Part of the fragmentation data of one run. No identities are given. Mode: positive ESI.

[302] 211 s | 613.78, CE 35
strong (>30%): 488.791

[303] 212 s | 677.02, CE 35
strong (>30%): 527.029

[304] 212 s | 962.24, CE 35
strong (>30%): 339.927

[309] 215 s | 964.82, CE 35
strong (>30%): 946.265

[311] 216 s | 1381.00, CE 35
strong (>30%): 583.462

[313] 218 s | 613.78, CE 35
strong (>30%): 250.528

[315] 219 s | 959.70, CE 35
strong (>30%): 296.023 470.355

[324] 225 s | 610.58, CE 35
strong (>30%): 242.339 243.150

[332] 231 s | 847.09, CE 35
strong (>30%): 428.550

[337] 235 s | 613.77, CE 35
strong (>30%): 330.083

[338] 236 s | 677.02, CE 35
strong (>30%): 383.919 339.840

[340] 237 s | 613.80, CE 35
strong (>30%): 566.736 251.703

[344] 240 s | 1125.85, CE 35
strong (>30%): 593.588

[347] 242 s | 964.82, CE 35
strong (>30%): 693.144

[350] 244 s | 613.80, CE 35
strong (>30%): 267.552 409.954
medium (5-30%): 280.957

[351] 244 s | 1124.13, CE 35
strong (>30%): 624.150 1060.394

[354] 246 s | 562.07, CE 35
strong (>30%): 302.107

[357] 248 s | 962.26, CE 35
strong (>30%): 623.268

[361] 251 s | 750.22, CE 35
strong (>30%): 483.093 289.125

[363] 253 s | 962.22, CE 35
strong (>30%): 258.167

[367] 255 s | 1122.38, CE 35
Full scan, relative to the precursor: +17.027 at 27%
strong (>30%): 899.711

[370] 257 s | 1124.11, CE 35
strong (>30%): 864.896

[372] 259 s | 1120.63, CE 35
strong (>30%): 871.898

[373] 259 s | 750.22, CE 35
strong (>30%): 237.658

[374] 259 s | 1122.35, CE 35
strong (>30%): 479.935 987.736

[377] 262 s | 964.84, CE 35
strong (>30%): 400.987

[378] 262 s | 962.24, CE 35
strong (>30%): 813.077 707.107

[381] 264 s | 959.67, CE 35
strong (>30%): 476.264 526.683

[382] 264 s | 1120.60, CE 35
strong (>30%): 1029.379

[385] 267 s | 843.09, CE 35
strong (>30%): 487.423 809.127

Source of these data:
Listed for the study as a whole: food metagenome, blank sample
MS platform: LTQ-FT (Thermo Fisher Scientific)
Sample: organism: food metagenome; food: Honey
Data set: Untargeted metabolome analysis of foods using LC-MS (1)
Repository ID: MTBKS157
